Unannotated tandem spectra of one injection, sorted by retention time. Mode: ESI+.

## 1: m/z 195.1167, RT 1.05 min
100.024|90
100.080|139
100.993|101
102.938|92
107.050|1000
115.057|125
134.920|149
135.044|467
152.959|127
154.082|120
154.954|127
166.063|116
174.973|94
180.007|104

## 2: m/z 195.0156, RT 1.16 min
107.050|224
108.053|103
116.961|74
131.002|60
135.044|1000
136.053|83
136.904|78
145.962|56
146.976|63
151.958|90
152.932|60
167.981|61
177.106|79
178.919|65

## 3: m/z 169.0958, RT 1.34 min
84.958|1000
86.951|80
104.960|87
110.056|114
111.054|118
116.931|94
116.963|94
118.961|130
120.045|75
126.055|109
139.032|80
141.972|94
152.068|118

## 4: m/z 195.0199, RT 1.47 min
98.975|84
107.051|415
109.058|150
113.969|173
124.993|92
134.939|102
135.044|1000
136.043|88
140.988|106
144.959|140
168.928|84
170.963|200
176.899|104
183.073|92

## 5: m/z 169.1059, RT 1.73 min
77.036|83
80.946|81
84.961|1000
85.957|79
85.988|129
90.901|92
102.973|114
109.027|81
115.968|105
124.011|61
124.973|81
125.000|107
146.928|76
167.126|70

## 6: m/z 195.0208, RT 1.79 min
84.960|151
85.948|99
98.058|106
100.077|88
102.986|90
107.049|242
124.112|154
135.045|1000
136.047|197
154.077|136
156.964|163
164.987|97
187.937|90
192.927|108

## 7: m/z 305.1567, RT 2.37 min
84.082|194
105.949|129
168.861|105
170.010|119
178.963|110
188.973|115
201.004|108
202.107|110
205.039|129
214.913|110
220.891|145
234.955|119
243.084|112
305.157|1000

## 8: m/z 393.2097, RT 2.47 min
132.992|102
133.977|139
179.000|86
272.099|88
273.865|84
281.988|162
294.962|84
296.925|82
332.095|102
335.894|111
345.914|76
352.013|88
364.919|86
393.212|1000

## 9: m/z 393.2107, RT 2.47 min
98.096|83
162.918|97
165.103|85
207.051|104
241.821|73
245.119|111
262.949|85
265.833|90
286.946|97
291.236|76
293.968|112
314.029|83
332.875|74
393.208|1000

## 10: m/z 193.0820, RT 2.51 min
84.958|114
97.009|71
98.061|109
102.061|99
102.947|88
107.049|793
132.958|78
134.096|91
135.045|1000
137.964|73
150.935|66
168.922|91
174.089|66
176.085|75

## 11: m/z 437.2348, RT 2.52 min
97.029|78
131.001|250
265.918|97
288.685|76
317.097|83
319.868|73
319.940|71
320.177|71
320.222|99
330.971|88
347.209|91
355.197|93
396.859|73
437.235|1000

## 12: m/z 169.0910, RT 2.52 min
84.960|1000
86.977|84
90.904|101
94.019|101
94.039|94
98.062|98
115.056|101
122.073|129
125.083|103
135.020|129
142.987|117
149.024|115
150.940|84
152.070|82

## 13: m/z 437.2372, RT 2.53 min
98.978|112
110.070|119
131.002|127
149.013|115
242.959|110
246.904|112
257.996|102
282.031|102
295.926|121
315.905|115
357.811|140
358.989|106
368.872|121
437.240|1000

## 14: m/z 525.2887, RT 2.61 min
100.041|114
102.060|160
115.962|108
295.943|158
310.116|136
320.896|97
330.870|117
355.833|106
373.940|108
387.807|99
415.842|114
442.069|104
513.792|99
525.288|1000

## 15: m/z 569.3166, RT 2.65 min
190.128|98
219.024|159
227.988|100
249.012|196
283.087|107
311.189|100
317.178|100
340.839|123
356.858|112
398.867|244
429.916|116
431.323|102
552.129|107
569.314|1000

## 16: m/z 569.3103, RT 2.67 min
84.080|102
105.033|126
147.077|113
257.997|96
266.899|102
279.122|115
366.878|96
390.019|121
427.188|190
503.287|172
512.904|113
521.166|145
546.065|156
569.314|1000

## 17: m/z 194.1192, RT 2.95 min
94.061|75
99.987|80
107.049|727
118.036|81
120.026|71
133.953|92
134.940|76
135.043|1000
147.084|73
149.110|80
152.038|110
164.983|136
166.015|81
178.893|97

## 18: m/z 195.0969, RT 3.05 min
102.973|44
107.050|1000
124.114|112
127.953|41
131.001|100
135.044|585
138.125|56
138.955|53
148.113|52
154.073|74
156.960|48
164.928|56
181.140|41
193.052|47

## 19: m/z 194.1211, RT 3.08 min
77.038|73
102.971|72
107.051|589
108.053|75
110.086|60
135.044|1000
136.049|57
154.073|64
161.965|99
163.090|60
181.024|69
184.018|59
188.947|59
194.119|110

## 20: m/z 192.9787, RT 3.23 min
82.981|96
98.062|93
107.050|577
108.052|56
118.979|76
131.003|64
132.927|67
132.981|71
134.947|83
135.044|1000
149.016|98
164.985|62
169.050|81
188.971|89

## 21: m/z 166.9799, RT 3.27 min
76.925|61
77.043|78
84.959|1000
98.062|84
102.970|148
103.055|172
112.992|58
120.083|102
121.079|158
124.081|88
124.954|67
140.920|61
142.018|63
142.988|120

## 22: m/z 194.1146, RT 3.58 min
86.976|46
91.057|93
105.046|60
107.049|427
108.055|119
122.995|58
132.929|63
135.045|1000
136.049|87
139.086|46
167.061|83
171.045|50
178.909|48
183.052|48

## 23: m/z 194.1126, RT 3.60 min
86.100|73
98.067|128
98.983|79
100.992|83
105.072|96
107.051|1000
108.052|142
135.045|596
137.076|68
143.087|69
147.954|70
163.116|69
170.963|79
174.044|76

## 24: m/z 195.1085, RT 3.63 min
80.049|46
81.975|49
84.961|49
107.049|313
108.048|55
128.036|54
135.045|1000
136.049|161
150.104|52
151.006|50
152.025|44
164.981|50
179.060|55
192.882|45

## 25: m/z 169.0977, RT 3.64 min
84.960|1000
85.964|87
90.904|102
111.043|74
123.091|107
141.025|52
149.010|72
150.063|171

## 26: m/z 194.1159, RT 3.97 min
101.944|77
105.030|56
105.997|47
107.049|541
108.052|54
119.960|51
120.958|51
133.060|63
135.044|1000
136.047|125
140.958|56
153.071|62
155.977|56
166.917|71

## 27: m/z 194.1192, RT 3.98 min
82.981|54
84.960|105
86.975|43
97.993|48
98.032|48
107.049|463
119.085|51
131.061|42
133.066|43
135.044|1000
136.047|67
136.938|54
155.082|51
171.011|42

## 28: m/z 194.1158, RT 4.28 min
84.959|106
107.012|62
107.051|789
112.990|85
125.939|49
128.051|85
131.001|59
134.015|56
135.045|1000
139.090|75
146.040|49
146.068|67
175.109|61
194.119|62

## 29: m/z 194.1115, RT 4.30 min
76.928|145
95.046|54
107.049|471
114.919|59
117.040|63
130.038|82
131.919|57
135.043|1000
136.051|59
140.974|115
149.066|77
155.101|93
167.059|93
168.116|61

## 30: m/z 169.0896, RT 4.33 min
79.057|58
82.054|45
84.960|1000
88.913|115
88.954|144
97.075|58
98.064|87
102.971|55
128.966|51
138.925|72
143.995|36

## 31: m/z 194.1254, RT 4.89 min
84.058|49
98.978|75
100.971|48
107.021|61
107.049|894
108.053|49
122.086|75
135.044|1000
136.048|203
145.044|73
146.995|55
147.054|48
170.962|63
192.030|52

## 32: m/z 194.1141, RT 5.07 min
76.929|87
88.952|82
91.055|83
100.938|69
101.948|41
107.049|573
108.052|140
122.072|89
135.045|1000
136.049|115
138.958|71
149.013|74
151.095|96

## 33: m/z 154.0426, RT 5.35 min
82.064|418
85.037|352
92.903|396
96.079|450
97.077|1000
106.067|605
115.002|506
126.109|450
127.090|472
144.039|385

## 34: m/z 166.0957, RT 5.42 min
84.960|1000
94.078|82
100.992|59
102.049|52
103.056|56
110.081|54
112.993|57
120.078|129
121.087|64
124.011|57
124.091|70
125.084|100
135.082|64
147.087|70

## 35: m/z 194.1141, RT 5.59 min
84.937|61
84.957|75
99.062|38
105.072|69
107.051|419
108.068|103
121.031|132
135.044|1000
136.014|78
147.989|117
148.119|103
176.074|113
194.116|124

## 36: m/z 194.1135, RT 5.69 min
84.960|94
107.050|457
115.056|63
119.086|47
120.960|87
135.045|1000
136.049|101
152.116|73
194.117|96

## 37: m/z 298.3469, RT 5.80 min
91.055|92
109.068|55
115.964|58
140.919|64
166.991|62
168.029|55
169.096|59
177.005|56
184.946|67
186.224|384
224.939|56
257.113|94
266.867|78
298.350|1000

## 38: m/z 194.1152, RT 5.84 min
84.960|58
107.050|531
112.921|44
135.044|1000
136.049|151
141.984|64
149.049|86
149.109|71
176.077|95
183.076|89

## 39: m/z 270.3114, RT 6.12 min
84.957|682
109.100|377
147.091|330
153.045|577
186.220|1000
187.225|353
199.050|235
202.134|400
204.129|553

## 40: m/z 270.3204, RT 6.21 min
102.127|76
120.045|89
149.131|78
154.999|68
186.076|86
186.123|110
186.223|148
213.134|110
220.869|55
223.139|99
254.244|59
255.107|101
270.316|1000

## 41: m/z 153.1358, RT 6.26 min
85.033|98
96.083|140
109.076|93
110.070|53
153.139|1000

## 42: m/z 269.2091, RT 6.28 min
98.985|390
169.035|238
181.101|371
184.203|257
186.223|1000
187.219|581
198.126|333
223.209|495
225.141|448
267.172|400

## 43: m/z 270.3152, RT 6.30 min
83.084|97
102.130|122
135.002|122
139.110|74
156.072|91
160.084|93
173.127|114
186.220|204
187.180|63
187.220|171
188.097|84
210.104|99
231.134|69
270.318|1000

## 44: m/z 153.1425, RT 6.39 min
96.081|887
108.077|381
123.092|536
125.107|1000
135.093|474

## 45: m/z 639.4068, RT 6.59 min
90.979|75
128.956|202
158.963|62
184.897|56
190.947|79
200.953|178
209.080|69
297.238|56
308.185|56
310.925|60
352.891|88
377.238|67
527.235|90
639.409|1000

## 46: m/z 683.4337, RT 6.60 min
164.922|106
184.892|72
208.108|124
271.155|96
345.226|120
355.266|142
410.762|78
414.235|72
414.777|94
417.985|70
431.024|92
437.197|86
681.456|168
683.437|1000

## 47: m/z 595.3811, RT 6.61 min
109.100|79
151.018|56
184.889|90
220.941|67
226.953|132
251.135|60
252.875|95
302.870|65
320.870|140
344.828|75
409.108|67
450.169|81
539.300|57
595.382|1000

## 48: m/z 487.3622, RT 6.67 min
88.076|31
216.922|32
229.236|45
247.243|28
255.225|28
256.262|74
283.268|88
317.174|33
417.314|31
441.307|32
484.476|104
485.360|34
485.469|31
487.362|1000

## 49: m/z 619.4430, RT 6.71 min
125.991|123
291.930|92
311.951|122
331.953|221
333.941|97
393.986|154
413.983|107
455.982|240
476.000|116
477.996|253
540.006|870
558.018|271
559.013|87
619.435|1000

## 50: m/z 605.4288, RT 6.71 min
159.971|67
184.891|108
200.952|1000
205.046|100
226.873|72
256.943|70
264.933|120
327.303|70
366.802|69
391.226|60
433.046|62
603.320|69
603.412|60
605.426|447

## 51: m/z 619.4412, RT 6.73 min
245.945|152
331.958|143
391.983|221
393.968|403
413.976|238
415.967|293
455.985|139
475.999|376
477.998|266
478.992|133
540.013|1000
541.018|184
558.018|424
619.434|861

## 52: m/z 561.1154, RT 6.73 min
89.061|755
144.929|755
175.105|959
184.892|959
205.123|714
216.941|817
218.059|633
218.915|653
422.133|959
472.241|775
487.237|796
547.309|714
559.285|837
559.525|1000

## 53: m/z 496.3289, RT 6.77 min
83.064|124
90.977|406
137.094|141
158.966|677
224.883|119
226.955|1000
244.844|157
283.261|160
327.970|110
336.894|113
358.162|133
363.224|105
494.562|191
496.336|773

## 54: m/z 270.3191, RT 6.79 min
102.129|59
103.130|51
119.083|66
148.090|56
182.072|56
186.224|208
216.126|74
226.250|51
231.854|78
233.133|56
240.141|96
242.244|75
254.249|66
270.317|1000

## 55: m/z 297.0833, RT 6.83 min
90.978|1000
107.089|68
158.965|182
184.888|198
226.970|92
250.128|64
265.019|229
266.021|42
266.992|145
277.007|64
281.058|55
283.032|238

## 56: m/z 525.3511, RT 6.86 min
184.886|235
211.096|72
252.877|415
256.264|80
283.268|119
284.271|70
317.129|80
320.859|167
365.211|94
443.103|80
482.295|76
505.787|96
522.600|302
525.348|1000

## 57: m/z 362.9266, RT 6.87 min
84.047|95
90.977|1000
91.975|59
100.076|42
123.117|77
158.961|88
184.893|82
185.110|69
226.945|196
305.246|68
321.206|51
324.360|60
342.220|95
361.145|117

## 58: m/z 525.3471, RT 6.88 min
94.039|88
156.953|80
162.012|76
184.891|256
184.981|73
208.954|99
252.130|78
252.875|134
322.854|71
377.923|76
407.274|73
429.012|75
481.311|88
525.350|1000

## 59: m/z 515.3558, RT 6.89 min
106.966|115
228.232|104
256.263|1000
257.268|157
266.133|108
274.272|126
283.262|364
284.268|155
311.293|181
390.256|93
456.936|95
512.508|589
513.506|168
515.354|658

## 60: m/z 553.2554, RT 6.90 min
133.087|88
168.076|84
325.278|77
359.019|75
371.804|68
419.185|140
420.183|67
421.989|128
439.280|67
550.632|328
551.279|77
551.356|74
551.626|86
553.256|1000

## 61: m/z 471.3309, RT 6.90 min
82.944|56
107.972|57
181.086|108
184.888|40
198.024|59
200.910|61
200.954|507
226.950|52
240.233|53
267.095|42
345.238|43
409.253|70
469.129|57
471.324|1000

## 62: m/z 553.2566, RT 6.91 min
128.953|45
140.047|43
158.965|39
216.924|55
226.950|102
239.080|41
249.108|36
419.181|86
421.189|36
448.040|35
550.630|313
551.295|36
551.625|161
553.255|1000

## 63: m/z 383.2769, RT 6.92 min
119.085|67
122.107|52
123.044|63
163.145|68
211.096|55
252.131|59
253.201|62
267.130|71
283.174|59
324.980|81
341.235|44
344.127|59
365.109|51
383.279|1000

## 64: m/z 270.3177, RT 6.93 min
81.032|49
82.066|52
102.954|39
131.063|49
158.188|40
183.121|39
186.224|243
187.226|43
210.098|49
226.258|47
244.120|54
254.264|67
268.149|46
270.316|1000

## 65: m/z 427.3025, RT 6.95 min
90.977|1000
150.093|73
153.127|64
158.963|477
167.108|54
180.974|70
226.951|204
302.139|67
315.116|142
315.163|56
357.143|54
392.210|73
425.289|665
427.305|906

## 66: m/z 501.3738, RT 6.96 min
90.977|797
123.082|69
158.964|837
184.890|351
200.952|124
226.952|235
237.147|62
252.879|326
262.866|61
267.120|67
322.952|66
436.230|69
461.076|62
501.376|1000

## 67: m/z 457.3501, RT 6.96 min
123.038|70
132.985|108
167.031|64
181.158|72
185.150|94
185.888|80
253.871|68
279.212|74
319.212|120
388.236|96
417.202|129
454.525|100
455.334|106
457.353|1000

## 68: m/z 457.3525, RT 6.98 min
120.989|123
121.099|96
184.892|240
185.159|152
247.208|136
252.873|200
256.267|131
283.267|229
322.150|107
346.010|99
390.168|155
391.296|141
455.334|195
457.357|1000

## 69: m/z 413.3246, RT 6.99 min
80.953|70
109.100|62
171.115|76
272.918|56
278.255|56
292.191|56
346.284|89
371.165|111
375.237|60
384.364|119
410.996|99
413.324|1000

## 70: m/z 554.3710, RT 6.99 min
90.977|170
158.956|74
200.951|110
216.926|208
226.956|326
247.017|77
298.343|82
311.297|98
352.215|74
525.347|79
551.363|81
551.635|250
552.630|112
554.370|1000

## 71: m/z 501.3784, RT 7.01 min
90.977|720
124.087|54
158.964|609
184.890|84
200.956|56
203.026|49
226.951|545
228.959|82
240.236|108
252.872|137
413.011|46
443.250|50
457.336|56
501.375|1000

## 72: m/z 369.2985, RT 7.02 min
83.086|43
85.104|64
184.887|189
185.893|70
250.969|39
263.129|31
268.129|43
281.076|25
285.012|52
285.107|36
311.232|44
313.316|39
330.932|29
369.297|1000

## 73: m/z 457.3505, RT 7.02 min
128.955|48
146.016|40
164.934|34
184.891|188
190.905|32
197.003|40
207.020|40
252.880|40
315.156|41
417.206|33
437.224|35
455.274|135
455.447|50
457.348|1000

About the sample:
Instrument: maXis
Study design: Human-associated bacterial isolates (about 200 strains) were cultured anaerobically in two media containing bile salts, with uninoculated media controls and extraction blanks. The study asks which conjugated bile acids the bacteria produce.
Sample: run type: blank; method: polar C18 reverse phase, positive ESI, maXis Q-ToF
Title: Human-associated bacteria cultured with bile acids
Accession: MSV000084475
